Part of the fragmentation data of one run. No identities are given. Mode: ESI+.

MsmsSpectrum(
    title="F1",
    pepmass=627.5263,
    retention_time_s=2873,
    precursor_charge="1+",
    mz=[163.1368,173.0047,175.1053,177.1686,189.0867,215.1873,229.2061,265.2327,271.2366,289.2994,321.3388,339.2022,340.2805,341.2650,342.3793,343.3557,345.1949,535.5576,553.6223,571.5261,609.4909,627.5212],
    h=[0.09,0.05,0.04,0.06,0.09,0.06,0.04,0.25,0.10,0.20,0.18,0.17,0.06,0.16,0.04,0.05,0.72,0.07,0.07,0.09,0.12,1.00]
)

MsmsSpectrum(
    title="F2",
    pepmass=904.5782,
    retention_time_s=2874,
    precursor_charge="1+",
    mz=[267.1697,286.9785,533.5937,535.5172,547.1076,621.0927,640.3972,650.1382,701.1547,726.6404,730.5579,746.5035,791.0958,817.7322,819.6089,820.8009,844.5781,845.6580,869.8306,886.9141,887.9926,904.5742],
    h=[0.05,0.45,0.07,0.06,0.05,0.05,0.05,0.08,0.09,0.05,0.06,0.11,0.08,0.06,1.00,0.06,0.13,0.08,0.07,0.25,0.11,0.31]
)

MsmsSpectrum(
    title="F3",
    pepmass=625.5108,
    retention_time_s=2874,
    mz=[91.0530,93.0687,95.0842,97.0999,105.0684,107.0840,109.0997,117.0681,119.0838,121.0993,123.1153,131.0835,133.0991,135.1148,145.0991,203.1761,239.2332,304.9401,339.2840,341.2999,360.9653,625.5085],
    h=[0.12,0.10,0.24,0.06,0.09,0.07,0.12,0.07,0.14,0.10,0.06,0.09,0.10,0.06,0.05,0.09,0.06,0.09,0.19,0.27,0.12,1.00]
)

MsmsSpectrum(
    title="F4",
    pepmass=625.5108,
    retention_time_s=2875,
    mz=[159.0911,185.1173,203.2328,209.1093,221.1805,239.1314,267.1598,271.2364,295.1538,313.2943,339.2623,340.3719,341.2555,343.3348,351.2283,361.2730,393.4402,395.3056,437.4279,451.2854,465.9693,568.2557],
    h=[0.04,0.03,0.06,0.03,0.03,0.03,0.03,0.05,0.04,0.07,1.00,0.05,0.40,0.05,0.03,0.04,0.06,0.03,0.05,0.04,0.03,0.02]
)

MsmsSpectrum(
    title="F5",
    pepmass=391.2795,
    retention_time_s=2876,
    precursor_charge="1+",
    mz=[125.1501,135.1273,148.9251,173.1823,185.0033,195.1188,231.2593,279.2241,329.1651,330.8586,335.3676,341.4137,345.1974,372.3651,373.3907],
    h=[0.05,0.03,0.14,0.06,0.09,0.08,0.06,0.25,0.07,0.20,0.12,0.08,0.06,0.05,1.00]
)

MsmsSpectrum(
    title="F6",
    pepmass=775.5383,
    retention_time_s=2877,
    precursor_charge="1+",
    mz=[183.9555,185.0952,281.9053,355.1106,431.0402,463.3369,479.2607,494.5942,533.0237,536.5223,561.1587,577.2051,589.3397,621.5376,687.6898,697.3822,704.8538,715.7103,716.6014,731.6230,739.4554,757.4751],
    h=[1.00,0.16,0.04,0.06,0.04,0.06,0.08,0.04,0.05,0.09,0.04,0.04,0.03,0.03,0.04,0.04,0.04,0.15,0.12,0.05,0.12,0.29]
)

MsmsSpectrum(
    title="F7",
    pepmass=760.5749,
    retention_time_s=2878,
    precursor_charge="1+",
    mz=[183.9904,496.4822,505.1674,575.5415,577.5703,619.5590,701.4253,702.3534,742.5830,743.6526],
    h=[0.56,0.01,0.01,1.00,0.03,0.07,0.13,0.01,0.05,0.01]
)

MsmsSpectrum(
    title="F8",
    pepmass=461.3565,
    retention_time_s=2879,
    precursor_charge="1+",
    mz=[123.0836,141.1827,148.9915,167.0305,207.2156,237.2887,289.1439,303.2582,307.2395,321.2155,329.2155,350.2860,360.1159,387.3535,401.4280,405.3326,410.2658,419.4690,443.4197,444.3356,452.7841,453.5291],
    h=[0.06,0.50,0.08,0.06,0.06,0.17,0.63,0.37,1.00,0.69,0.09,0.09,0.05,0.09,0.12,0.12,0.09,0.10,0.66,0.31,0.16,0.13]
)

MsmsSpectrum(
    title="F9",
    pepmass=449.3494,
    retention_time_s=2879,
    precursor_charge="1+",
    mz=[86.1166,141.0666,142.0826,143.1393,148.9724,150.0260,151.0050,289.1919,290.1737,291.1161,307.1589,308.1516,309.1570,349.2643,361.4219,393.3007,407.3214,413.4906,414.3194,431.2734,432.2331,433.2372],
    h=[0.05,0.55,0.58,0.14,0.05,0.07,0.02,0.30,1.00,0.97,0.05,0.14,0.15,0.04,0.02,0.03,0.03,0.03,0.03,0.19,0.07,0.02]
)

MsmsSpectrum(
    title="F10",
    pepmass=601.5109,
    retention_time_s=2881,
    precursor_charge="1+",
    mz=[91.0531,93.0687,95.0843,97.0999,105.0686,107.0842,109.0998,111.1153,119.0840,121.0995,123.1152,133.0992,135.1149,137.1307,147.1148,149.1303,161.1301,163.1459,265.2491,313.2693,339.2851,601.5105],
    h=[0.08,0.23,0.69,0.18,0.09,0.21,0.47,0.09,0.11,0.45,0.30,0.14,0.32,0.12,0.09,0.15,0.09,0.09,0.13,0.50,0.14,1.00]
)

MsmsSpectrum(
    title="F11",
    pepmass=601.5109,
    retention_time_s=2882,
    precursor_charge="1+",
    mz=[136.9997,149.0852,175.1529,189.2321,239.2405,245.2467,247.2108,261.1884,263.2303,265.2639,271.2178,312.1767,313.1916,319.2761,321.2514,323.2307,327.1941,339.1937,345.3792,527.4951,545.5202,583.4450],
    h=[0.03,0.05,0.04,0.04,0.03,0.04,0.08,0.05,0.07,0.11,0.11,0.04,1.00,0.23,0.05,0.03,0.03,0.57,0.05,0.12,0.04,0.05]
)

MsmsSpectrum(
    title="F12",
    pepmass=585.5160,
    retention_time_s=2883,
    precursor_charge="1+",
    mz=[91.0530,93.0687,95.0843,105.0686,107.0841,109.0997,117.0682,119.0840,121.0992,131.0840,133.0993,147.1143,171.1149,203.1763,237.0759,238.0763,239.0726,240.0731,269.2216,287.2336,311.2887,585.5234],
    h=[0.12,0.11,0.13,0.12,0.09,0.12,0.09,0.15,0.16,0.11,0.12,0.08,0.07,0.13,1.00,0.78,0.72,0.28,0.09,0.14,0.14,0.36]
)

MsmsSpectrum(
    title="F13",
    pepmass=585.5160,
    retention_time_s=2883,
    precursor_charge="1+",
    mz=[157.1490,171.1349,185.1409,201.1701,203.1409,213.1478,225.2477,237.1348,238.0445,239.1177,269.2026,271.1665,281.2495,287.2892,299.2752,343.3716,353.3112,535.5201,536.1827,537.2244,567.5258,568.5051],
    h=[0.06,0.06,0.07,0.06,0.29,0.08,0.08,0.09,0.08,0.11,1.00,0.14,0.26,0.26,0.13,0.10,0.13,0.09,0.98,0.07,0.18,0.09]
)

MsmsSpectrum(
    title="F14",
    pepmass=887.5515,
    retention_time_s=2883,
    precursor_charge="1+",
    mz=[184.0704,185.0734,186.0541,225.2418,345.2728,345.9561,553.4899,571.4990,627.5260,713.0585],
    h=[1.00,0.09,0.04,0.03,0.07,0.03,0.04,0.05,0.19,0.03]
)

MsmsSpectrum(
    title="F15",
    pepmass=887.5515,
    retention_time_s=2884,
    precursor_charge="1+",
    mz=[183.9225,379.3986,496.5401,530.7892,605.2396,613.4636,617.3666,621.3851,627.6190,631.7998,640.6193,645.6595,646.8102,658.3146,689.4514,724.8403,725.9620,747.0569,810.6063,833.8947,869.6874,884.7161],
    h=[0.11,0.05,0.05,0.06,0.04,0.04,0.07,0.05,1.00,0.06,0.10,0.08,0.05,0.04,0.07,0.04,0.05,0.07,0.06,0.06,0.19,0.04]
)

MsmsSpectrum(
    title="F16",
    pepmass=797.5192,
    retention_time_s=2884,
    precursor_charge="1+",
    mz=[120.9646,184.0708,185.0744,195.0002,222.0110,265.2493,339.2848,361.2664,441.2316,459.2422],
    h=[0.35,0.09,0.01,0.05,0.02,0.02,1.00,0.14,0.03,0.73]
)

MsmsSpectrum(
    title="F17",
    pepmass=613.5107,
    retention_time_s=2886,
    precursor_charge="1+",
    mz=[91.0530,93.0687,95.0844,97.0636,97.1000,105.0685,107.0841,109.0999,117.0682,119.0840,121.0995,123.1150,131.0839,133.0992,135.1152,143.0836,145.0993,147.1144,171.1141,175.1461,203.1765,327.2842],
    h=[0.83,0.54,1.00,0.12,0.31,0.62,0.30,0.57,0.26,0.68,0.33,0.20,0.29,0.59,0.13,0.12,0.15,0.24,0.18,0.11,0.23,0.83]
)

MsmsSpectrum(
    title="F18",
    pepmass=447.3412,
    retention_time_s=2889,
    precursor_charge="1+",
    mz=[85.0695,99.1350,141.0554,148.9482,289.0657,307.1193],
    h=[0.07,0.08,0.41,0.05,1.00,0.15]
)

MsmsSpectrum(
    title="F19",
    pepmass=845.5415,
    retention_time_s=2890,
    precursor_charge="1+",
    mz=[98.9833,115.0603,120.9645,124.0354,184.0705,212.7833,222.0103,252.2634,254.9644,264.2645,265.2681,266.2719,282.2748,283.2823,315.0042,410.1064,415.8530,469.3138,594.6984,625.5101,628.2670,647.4949],
    h=[0.03,0.03,0.21,0.07,0.70,0.03,1.00,0.06,0.03,0.44,0.35,0.11,0.05,0.07,0.03,0.09,0.03,0.05,0.03,0.04,0.09,0.11]
)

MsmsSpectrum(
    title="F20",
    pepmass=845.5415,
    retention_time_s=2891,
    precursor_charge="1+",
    mz=[221.9956,264.3043,266.2229,443.1218,490.1264,503.7388,506.5355,521.6203,522.5945,559.4589,560.4857,585.8334,586.6793,625.6141,628.3433,647.6180,661.7128,705.4275,745.5842,787.6799,810.6752,828.3887],
    h=[0.42,0.10,0.04,0.04,0.10,0.07,0.05,0.10,0.17,0.06,0.05,0.09,1.00,0.06,0.13,0.25,0.71,0.04,0.20,0.11,0.05,0.07]
)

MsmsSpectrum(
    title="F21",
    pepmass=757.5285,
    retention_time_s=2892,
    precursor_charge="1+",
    mz=[95.0843,98.9831,109.0996,121.0997,135.1142,149.0424,155.0082,184.0705,185.0741,186.0746,194.9989,247.2376,265.2483,281.0453,285.0000,299.0570,339.2845,341.0114,359.0220,607.3995,673.2444,699.2722],
    h=[0.04,0.03,0.03,0.03,0.05,0.04,0.24,1.00,0.14,0.03,0.02,0.04,0.07,0.05,0.02,0.05,0.39,0.03,0.04,0.02,0.02,0.03]
)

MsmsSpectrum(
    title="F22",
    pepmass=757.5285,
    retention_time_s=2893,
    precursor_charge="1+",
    mz=[184.0730,265.1996,339.2998,370.4369,419.3768,520.4767,544.4388,580.3637,602.4645,603.5347,607.4631,645.2020,665.4503,683.6331,685.3748,697.5853,698.4404,699.5360,729.7821,738.4807,739.6461,740.5554],
    h=[0.25,0.06,1.00,0.04,0.18,0.05,0.05,0.06,0.07,0.07,0.15,0.04,0.04,0.21,0.03,0.33,0.03,0.10,0.08,0.10,0.85,0.05]
)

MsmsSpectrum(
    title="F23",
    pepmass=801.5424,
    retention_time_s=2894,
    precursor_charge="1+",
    mz=[184.0141,217.9347,309.2408,350.4192,360.2825,415.1292,461.3502,462.4644,491.2484,507.4861,618.5927,634.3723,682.7668,740.3113,741.5872,742.5145,743.5298,757.3693,775.2483,779.6187,783.5699,784.9602],
    h=[0.59,0.06,0.11,0.23,0.15,0.13,0.29,0.23,0.06,0.16,0.15,0.15,0.14,0.07,0.36,0.31,0.11,0.30,0.10,0.07,1.00,0.29]
)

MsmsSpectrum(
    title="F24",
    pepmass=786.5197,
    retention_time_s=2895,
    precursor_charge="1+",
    mz=[184.0098,504.4326,506.4123,512.3447,524.4480,546.4525,601.5795,603.2809,645.5877,682.8064,687.3068,688.6774,726.6139,727.7473,730.5422,752.6241,763.2531,767.7882,768.6117,769.6826],
    h=[1.00,0.02,0.01,0.02,0.03,0.02,0.24,0.02,0.04,0.01,0.01,0.03,0.04,0.03,0.02,0.04,0.02,0.01,0.12,0.03]
)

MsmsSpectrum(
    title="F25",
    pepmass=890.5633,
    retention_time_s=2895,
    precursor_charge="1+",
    mz=[111.1347,184.0701,232.8374,264.1383,286.9862,287.9904,408.4566,427.2411,449.3259,468.4398,497.9174,543.1894,672.2388,673.2416,716.7505,738.8026,803.5406,847.9269],
    h=[0.03,0.08,0.03,0.03,1.00,0.14,0.02,0.02,0.02,0.03,0.03,0.03,0.08,0.04,0.03,0.03,0.05,0.03]
)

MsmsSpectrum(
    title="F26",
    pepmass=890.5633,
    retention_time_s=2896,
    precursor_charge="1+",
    mz=[286.8795,288.0720,363.2162,441.4226,522.3809,585.3702,591.4795,602.6221,648.5668,653.7321,672.4095,673.3093,690.6023,691.4871,698.6553,705.7723,732.3507,742.6613,803.7698,820.5751,859.0560,872.6556],
    h=[1.00,0.33,0.28,0.12,0.08,0.17,0.10,0.08,0.09,0.11,0.73,0.14,0.17,0.13,0.10,0.10,0.09,0.12,0.32,0.08,0.30,0.27]
)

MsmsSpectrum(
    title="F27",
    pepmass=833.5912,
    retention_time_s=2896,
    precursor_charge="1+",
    mz=[120.9648,124.9982,184.0707,185.0744,207.9953,220.9807,239.2310,265.0041,283.0150,288.2451,308.8275,415.2166,423.0499,444.7986,452.4594,551.4941,610.5047,626.4811,648.4926,657.8865,717.2221,813.8591],
    h=[0.03,0.03,1.00,0.14,0.15,0.02,0.02,0.02,0.70,0.02,0.02,0.02,0.01,0.02,0.02,0.19,0.02,0.02,0.04,0.02,0.02,0.02]
)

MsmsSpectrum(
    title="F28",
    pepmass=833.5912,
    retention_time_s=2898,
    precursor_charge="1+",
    mz=[183.9514,185.0760,266.9940,282.9357,477.3524,551.4897,573.5004,577.3251,604.7938,648.6235,679.7271,688.7064,746.6221,747.4779,771.6119,773.5619,774.2216,777.6849,797.5730,815.6315,816.5546,826.3414],
    h=[0.21,0.08,0.06,1.00,0.11,0.26,0.18,0.10,0.11,0.36,0.12,0.05,0.09,0.09,0.09,0.12,0.21,0.10,0.06,0.25,0.21,0.06]
)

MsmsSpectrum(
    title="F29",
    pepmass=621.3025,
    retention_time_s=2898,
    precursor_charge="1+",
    mz=[147.1147,159.0780,213.1608,215.1398,223.0484,239.0432,241.0589,243.1712,244.9939,271.2015,279.1104,295.1053,297.1208,321.0243,335.1722,377.0861,397.0544,433.1477,453.1158,509.1772,565.2389,621.3004],
    h=[0.34,0.16,0.10,0.33,0.69,0.07,0.13,0.10,0.22,0.50,0.55,0.08,0.18,0.14,0.13,0.24,0.08,1.00,0.28,0.25,0.33,0.85]
)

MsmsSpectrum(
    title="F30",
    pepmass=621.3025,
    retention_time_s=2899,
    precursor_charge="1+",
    mz=[157.0218,159.0577,215.2458,223.0431,241.2314,243.2318,244.9634,271.1660,279.1971,291.2513,321.1034,335.2190,351.1774,369.1390,377.2705,433.2599,453.4123,479.1445,509.2278,509.9342,565.3121,603.5676],
    h=[0.02,0.02,0.05,0.07,0.05,0.04,0.02,0.19,0.05,0.02,0.04,0.26,0.02,0.02,0.05,0.38,0.03,0.03,0.41,0.06,1.00,0.04]
)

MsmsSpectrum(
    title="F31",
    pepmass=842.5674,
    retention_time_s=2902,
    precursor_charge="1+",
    mz=[184.0573,309.3729,338.9711,461.5186,518.5311,523.4119,547.3748,561.5379,583.7404,601.7841,657.6416,662.5428,682.5815,688.4579,736.5292,766.3403,768.6908,781.7072,783.2607,783.9039,796.6592,801.3169],
    h=[0.82,0.25,0.29,0.21,0.62,0.27,0.27,0.33,0.17,0.23,0.22,0.50,0.42,0.16,0.31,0.23,1.00,0.16,0.95,0.25,0.60,0.27]
)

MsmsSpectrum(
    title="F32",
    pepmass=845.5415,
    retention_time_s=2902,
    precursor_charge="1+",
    mz=[264.2938,265.2756,282.8647,502.6776,504.8922,520.4708,521.5620,559.5264,561.8651,563.6420,564.2898,585.5427,617.5489,660.7062,664.5701,683.5936,700.7405,785.7142,787.7766,813.3868,827.6490,828.4747],
    h=[0.24,0.12,0.11,0.11,0.05,0.11,0.38,0.04,0.05,0.09,0.07,1.00,0.03,0.07,0.04,0.06,0.05,0.07,0.04,0.04,0.13,0.03]
)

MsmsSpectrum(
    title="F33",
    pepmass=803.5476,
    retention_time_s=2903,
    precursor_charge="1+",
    mz=[183.9807,185.0569,476.4807,503.2494,521.4071,549.3531,615.6181,618.5164,620.2781,662.5405,674.6913,681.6372,692.2599,705.7306,743.5691,744.5640,745.5471,757.8076,760.9941,785.5870,786.5878,798.7900],
    h=[1.00,0.23,0.09,0.15,0.11,0.07,0.08,0.09,0.08,0.07,0.09,0.07,0.07,0.18,0.19,0.49,0.15,0.09,0.15,0.44,0.21,0.07]
)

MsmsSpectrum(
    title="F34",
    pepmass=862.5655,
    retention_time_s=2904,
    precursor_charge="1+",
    mz=[238.1002,309.3581,353.1224,505.2067,506.3304,520.5908,524.2175,553.2769,557.5634,580.2761,663.4429,677.6573,695.6445,761.4167,771.7375,774.5376,775.6991,777.4926,788.7039,802.5718,834.9392,844.5938],
    h=[0.27,0.14,0.15,0.21,0.25,0.54,0.19,0.20,0.13,0.24,0.52,0.35,0.19,0.19,0.17,0.13,0.31,0.13,0.30,0.19,0.13,1.00]
)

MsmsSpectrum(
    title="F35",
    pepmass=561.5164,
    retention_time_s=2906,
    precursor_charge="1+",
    mz=[207.1882,225.2739,253.2703,263.2477,281.2802,319.3658,321.3272,361.3142,415.3211,419.3440,445.1731,451.0249,462.5394,485.4355,486.9168,499.5252,500.6098,502.9685,543.5485,544.4301,552.8185,553.6943],
    h=[0.16,0.41,0.14,0.35,0.78,0.38,0.33,0.14,0.12,0.13,0.12,0.14,0.19,0.20,0.12,0.14,0.14,0.27,1.00,0.83,0.29,0.28]
)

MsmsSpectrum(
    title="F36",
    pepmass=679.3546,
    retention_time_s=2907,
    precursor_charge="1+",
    mz=[184.1212,185.1149,264.2787,323.2971,324.1883,333.1808,393.7706,414.4347,459.3916,461.4914,496.4076,505.6021,511.3415,533.9314,555.4332,582.8128,583.5535,623.3250,636.4689,660.7156,661.5054,662.7238],
    h=[1.00,0.06,0.05,0.07,0.03,0.06,0.05,0.05,0.03,0.03,0.02,0.07,0.02,0.18,0.03,0.03,0.04,0.14,0.02,0.10,0.10,0.07]
)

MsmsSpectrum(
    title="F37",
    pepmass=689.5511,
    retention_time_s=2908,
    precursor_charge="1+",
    mz=[184.0299,312.2608,432.0002,472.1747,499.0235,504.4783,512.3458,515.3420,520.4183,538.1856,572.4349,586.8844,601.6575,615.6580,618.5504,627.8993,629.4969,631.1753,671.8519,672.6108,680.7089],
    h=[1.00,0.06,0.04,0.03,0.03,0.03,0.01,0.02,0.06,0.01,0.04,0.03,0.02,0.12,0.03,0.04,0.09,0.05,0.21,0.03,0.05]
)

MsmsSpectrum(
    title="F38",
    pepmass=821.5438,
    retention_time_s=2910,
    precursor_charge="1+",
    mz=[184.1438,439.4519,463.2910,464.3555,465.3047,481.3590,483.2933,485.2188,533.5156,561.5038,636.9120,649.5022,734.5941,739.5159,745.9364,747.4696,758.6007,761.4822,762.6713,765.4916,803.6276,804.5559],
    h=[0.25,0.12,0.31,1.00,0.96,0.33,0.54,0.11,0.11,0.15,0.18,0.19,0.21,0.16,0.11,0.18,0.10,0.13,0.40,0.33,0.69,0.13]
)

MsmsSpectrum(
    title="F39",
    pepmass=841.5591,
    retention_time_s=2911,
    mz=[374.2704,422.2625,463.3420,485.1773,502.3439,545.2235,581.0275,584.2816,622.3633,656.7125,722.6066,739.5925,754.6471,756.5979,767.5267,782.3971,792.3914,797.3916,811.5947,823.6028,824.7446,831.6188],
    h=[0.21,0.11,0.30,0.20,0.19,0.36,0.14,0.14,0.21,0.42,0.12,0.21,0.15,0.35,0.88,0.46,0.14,0.11,0.12,1.00,0.30,0.11]
)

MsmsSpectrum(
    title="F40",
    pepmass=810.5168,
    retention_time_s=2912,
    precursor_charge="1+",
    mz=[184.0680,269.2727,339.2328,472.5632,537.6462,603.6418,625.5456,627.3492,667.6149,669.6353,712.7236,723.6030,724.8654,725.5891,750.6356,751.6353,752.6093,774.6888,778.4611,792.6058,793.5295,801.7118],
    h=[0.12,0.02,0.03,0.04,0.02,0.08,1.00,0.02,0.04,0.03,0.10,0.11,0.03,0.03,0.04,0.46,0.05,0.02,0.03,0.22,0.15,0.04]
)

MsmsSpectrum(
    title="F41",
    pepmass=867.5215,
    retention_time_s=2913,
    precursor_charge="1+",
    mz=[282.9674,287.0455,401.3047,465.3445,581.3917,585.5801,586.8119,607.5616,608.4238,611.3533,625.6268,687.5724,780.7058,782.6724,790.7523,807.6768,808.8313,848.7711,849.7632],
    h=[0.34,0.02,0.04,0.02,0.02,1.00,0.02,0.89,0.01,0.01,0.08,0.01,0.02,0.08,0.01,0.03,0.03,0.05,0.09]
)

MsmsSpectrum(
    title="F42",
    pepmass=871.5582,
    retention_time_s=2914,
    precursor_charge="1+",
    mz=[166.8300,174.1732,184.0707,185.0753,261.0338,283.0149,313.2485,322.8700,375.7761,502.5674,505.2197,548.0857,567.7803,589.5062,611.5336,666.5582,760.8131],
    h=[0.06,0.06,1.00,0.09,0.08,0.95,0.10,0.07,0.06,0.06,0.08,0.06,0.06,0.09,0.37,0.07,0.07]
)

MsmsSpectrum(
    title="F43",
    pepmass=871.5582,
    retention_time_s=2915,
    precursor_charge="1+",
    mz=[184.0921,283.0865,487.3088,505.3022,589.4928,611.6009,708.7402,784.5709,813.7076,835.5983,849.6603,852.8220,853.7399],
    h=[0.06,0.22,0.05,0.12,0.12,1.00,0.07,0.06,0.05,0.05,0.05,0.05,0.11]
)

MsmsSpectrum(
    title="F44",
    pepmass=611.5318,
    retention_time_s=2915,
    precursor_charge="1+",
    mz=[91.0530,93.0686,95.0843,97.0999,105.0686,107.0843,109.0998,111.1153,119.0836,121.0997,123.1155,131.0840,133.0989,135.1148,149.0434,203.1759,221.0801,285.0055,286.0056,287.2316,355.0648,356.0654],
    h=[0.09,0.10,0.29,1.00,0.07,0.06,0.14,0.50,0.08,0.13,0.09,0.06,0.09,0.08,0.06,0.08,0.10,0.10,0.06,0.06,0.24,0.25]
)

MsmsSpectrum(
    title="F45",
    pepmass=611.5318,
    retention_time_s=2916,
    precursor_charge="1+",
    mz=[147.1881,171.1764,175.1358,185.1591,203.1206,205.2229,221.1735,259.2808,263.1919,269.2276,271.2678,281.2522,287.3315,289.2568,307.3285,355.1068,356.0637,379.4296,423.2775,515.3968,570.3860,593.5077],
    h=[0.13,0.17,0.12,0.14,0.14,0.18,0.12,0.18,0.12,0.77,0.16,0.24,0.35,0.16,1.00,0.95,0.83,0.14,0.13,0.14,0.17,0.22]
)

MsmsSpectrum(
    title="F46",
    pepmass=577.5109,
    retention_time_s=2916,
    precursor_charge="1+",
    mz=[93.0686,95.0843,97.0999,107.0841,109.0997,111.1154,113.0945,121.0995,123.1151,125.1305,135.1149,137.1306,149.1304,151.1460,163.1457,165.1615,177.1611,221.2226,239.2334,247.2385,265.2487,577.5106],
    h=[0.03,0.46,0.20,0.04,0.34,0.09,0.02,0.15,0.18,0.03,0.14,0.08,0.09,0.04,0.04,0.05,0.02,0.03,0.13,0.07,0.19,1.00]
)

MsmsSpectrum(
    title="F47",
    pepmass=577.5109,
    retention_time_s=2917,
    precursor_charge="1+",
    mz=[121.1124,135.1373,137.0721,149.0729,151.1198,163.0886,165.1272,177.0732,221.2027,237.1581,239.1740,247.2935,265.1995,303.2794,321.2266,503.4857,518.3119,519.3646,521.4503,559.4298,560.5222,568.6926],
    h=[0.04,0.13,0.08,0.06,0.09,0.07,0.06,0.05,0.04,0.04,0.47,0.19,1.00,0.06,0.52,0.21,0.05,0.07,0.07,0.33,0.17,0.09]
)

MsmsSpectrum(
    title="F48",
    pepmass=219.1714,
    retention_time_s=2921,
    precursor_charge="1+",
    mz=[109.1068,121.0857,173.2129,177.1657,201.2099,202.0163,203.1484],
    h=[0.37,0.22,0.09,0.30,0.87,0.30,1.00]
)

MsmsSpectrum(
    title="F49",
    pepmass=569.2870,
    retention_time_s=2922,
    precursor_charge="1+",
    mz=[345.0393,401.1009,457.1624,513.2244],
    h=[0.01,0.19,1.00,0.15]
)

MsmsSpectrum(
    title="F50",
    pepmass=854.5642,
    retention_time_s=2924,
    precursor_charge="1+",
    mz=[184.0162,209.1541,255.2440,382.2747,513.4324,614.4609,617.4402,636.4091,647.7424,669.6942,696.7793,700.6252,701.3844,712.6093,766.5259,767.5204,794.7505,795.6774,810.7742,836.3695,837.6348,838.8829],
    h=[0.17,0.04,0.11,0.05,0.04,0.08,0.04,0.04,0.05,0.09,0.05,0.06,0.10,0.04,0.05,1.00,0.09,0.28,0.04,0.13,0.33,0.04]
)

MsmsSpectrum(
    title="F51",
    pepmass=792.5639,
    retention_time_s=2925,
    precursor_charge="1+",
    mz=[184.0462,385.2753,399.3661,436.4834,450.4682,504.7076,585.0211,586.0289,587.1045,590.3456,607.6084,609.4691,651.5554,672.7231,701.4017,705.5684,733.2819,733.9045,736.4814,758.4858,774.6442,775.6771],
    h=[0.31,0.06,0.06,0.06,0.07,0.08,0.10,1.00,0.08,0.07,0.14,0.32,0.07,0.06,0.08,0.14,0.66,0.15,0.10,0.06,0.50,0.34]
)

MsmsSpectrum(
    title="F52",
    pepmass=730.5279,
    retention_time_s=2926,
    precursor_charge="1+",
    mz=[183.9893,185.0725,319.1534,392.3012,450.5467,455.1011,476.1144,494.3642,502.6970,510.2119,511.2474,512.4111,533.2671,547.5632,552.3850,587.2850,642.2621,670.6843,671.5764,688.3298,711.6667,712.7496],
    h=[1.00,0.02,0.01,0.02,0.01,0.01,0.02,0.02,0.02,0.01,0.03,0.04,0.01,0.04,0.03,0.01,0.02,0.04,0.09,0.02,0.01,0.01]
)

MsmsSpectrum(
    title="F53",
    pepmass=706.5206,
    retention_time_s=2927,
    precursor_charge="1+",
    mz=[183.9866,185.0267,186.0306,261.1025,283.3005,404.1860,419.7303,420.4308,422.2703,424.2750,468.3287,482.5562,498.3504,503.5054,544.8816,556.8994,634.9596,650.2524,663.6306,688.5349,689.1520,694.6700],
    h=[1.00,0.20,0.06,0.02,0.04,0.02,0.03,0.02,0.03,0.02,0.03,0.11,0.05,0.02,0.03,0.03,0.06,0.02,0.02,0.15,0.02,0.07]
)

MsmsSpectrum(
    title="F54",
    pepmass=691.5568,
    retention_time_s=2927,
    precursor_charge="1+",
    mz=[124.9981,184.0706,185.0742,186.0749],
    h=[0.03,1.00,0.28,0.12]
)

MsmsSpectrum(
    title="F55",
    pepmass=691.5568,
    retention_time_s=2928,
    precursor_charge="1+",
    mz=[184.0315,367.2649,399.3769,405.1805,435.3586,447.5497,497.3456,500.1703,529.3216,539.2004,572.5417,573.7040,592.4421,628.2647,631.5064,633.5109,673.6208],
    h=[1.00,0.12,0.16,0.07,0.26,0.07,0.31,0.14,0.09,0.22,0.17,0.11,0.23,0.12,0.19,0.23,0.18]
)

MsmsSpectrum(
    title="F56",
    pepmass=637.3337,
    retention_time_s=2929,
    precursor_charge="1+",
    mz=[225.1140,255.0958,281.1870,297.1693,311.1648,315.1550,319.0489,337.2338,353.2105,355.3006,367.2294,371.1910,375.1281,385.2588,417.1900,431.1932,431.8280,581.3032,605.3605],
    h=[0.01,0.01,0.03,0.01,0.04,0.02,0.02,0.04,0.05,0.01,0.13,0.02,0.45,0.04,0.04,1.00,0.03,0.06,0.01]
)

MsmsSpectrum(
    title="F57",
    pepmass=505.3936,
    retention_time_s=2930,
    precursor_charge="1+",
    mz=[257.3009,325.3633,331.3672,353.2874,405.4625,413.1827,417.2209,420.4609,423.5075,428.3903,431.4867,445.2977,447.2765,448.1964,469.6938,470.4423,473.1093,477.4317,487.5053,488.2910,489.2687,496.9438],
    h=[0.05,0.06,0.07,0.08,0.07,0.06,0.11,0.06,0.05,0.07,0.08,0.11,0.18,0.14,0.18,0.05,0.09,0.05,1.00,0.44,0.06,0.22]
)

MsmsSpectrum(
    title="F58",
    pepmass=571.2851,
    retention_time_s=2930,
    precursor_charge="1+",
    mz=[458.2290,459.2061,513.4454,514.4871,515.2664,515.9227],
    h=[0.01,0.10,0.01,0.13,1.00,0.04]
)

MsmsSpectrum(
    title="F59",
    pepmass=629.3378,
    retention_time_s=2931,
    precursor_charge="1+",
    mz=[145.0990,215.2294,289.3407,297.1841,327.3884,337.3076,339.3830,340.2720,341.2728,343.4240,345.2708,346.2299,411.0149,415.2416,435.3205,569.3373,573.4467,585.1813,595.4240,611.5373,612.4847,620.5323],
    h=[0.32,0.14,0.14,0.16,0.15,0.21,0.59,1.00,0.50,0.17,0.16,0.45,0.14,0.32,0.14,0.15,0.25,0.18,0.13,0.70,0.17,0.19]
)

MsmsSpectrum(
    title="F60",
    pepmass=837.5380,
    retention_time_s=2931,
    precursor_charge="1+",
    mz=[480.1978,481.2479,499.3300,547.6123,553.3630,617.3845,630.6147,651.5435,652.6230,653.5165,654.6786,665.5048,748.3945,752.6168,772.1064,778.2345,778.8590,779.5485,807.7209,809.5796,819.6898,820.6298],
    h=[0.18,0.29,0.35,0.15,0.17,0.23,0.25,0.23,0.78,0.17,0.42,0.18,0.21,0.85,0.36,0.88,0.80,0.19,0.20,0.19,1.00,0.21]
)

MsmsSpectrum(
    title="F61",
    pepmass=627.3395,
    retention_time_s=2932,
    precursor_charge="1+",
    mz=[91.0533,93.0687,95.0842,97.0999,105.0686,107.0840,109.0997,119.0842,121.0994,123.1149,131.0832,133.0989,135.1148,137.1298,145.0990,147.1143,149.1304,163.1456,173.1299,265.2464,339.2839,457.1498],
    h=[0.33,0.46,1.00,0.22,0.25,0.35,0.64,0.25,0.53,0.25,0.21,0.30,0.29,0.11,0.10,0.10,0.11,0.18,0.10,0.11,0.27,0.11]
)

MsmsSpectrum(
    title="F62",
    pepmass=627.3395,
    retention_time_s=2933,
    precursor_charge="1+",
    mz=[135.1668,145.1058,163.1883,175.2271,203.2019,215.1246,229.1910,239.2005,271.2858,273.2372,287.3111,289.3127,297.2819,313.3503,321.3695,337.3232,339.3095,340.2783,341.3254,345.3602,371.2349,553.5532],
    h=[0.03,0.06,0.05,0.05,0.05,0.07,0.03,0.04,0.09,0.04,0.03,0.05,0.06,0.12,0.03,0.03,1.00,0.06,0.09,0.17,0.14,0.03]
)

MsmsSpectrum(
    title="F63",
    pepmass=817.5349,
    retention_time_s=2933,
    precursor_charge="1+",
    mz=[119.0026,126.0745,129.1085,151.1546,184.0704,185.0747,219.1709,267.2019,285.0346,379.8762,390.8733,511.9101,606.8071,642.3925,762.1729],
    h=[0.03,0.03,0.03,0.04,1.00,0.12,0.45,0.03,0.04,0.04,0.04,0.04,0.04,0.03,0.04]
)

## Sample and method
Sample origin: Homo sapiens
Instrument: LTQ Orbitrap Velos
Study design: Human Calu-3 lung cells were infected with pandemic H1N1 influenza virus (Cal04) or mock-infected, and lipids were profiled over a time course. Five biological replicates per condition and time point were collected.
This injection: treatment: pandemic H1N1 influenza virus (Cal04); method: lipidomics LC-MS/MS, positive mode, C18 column, LTQ Orbitrap Velos; material: cultured lung cells, lipid extract; extract: MPLEx chloroform/methanol, organic phase (lipids); strain: Calu-3; time: 48 h
Project: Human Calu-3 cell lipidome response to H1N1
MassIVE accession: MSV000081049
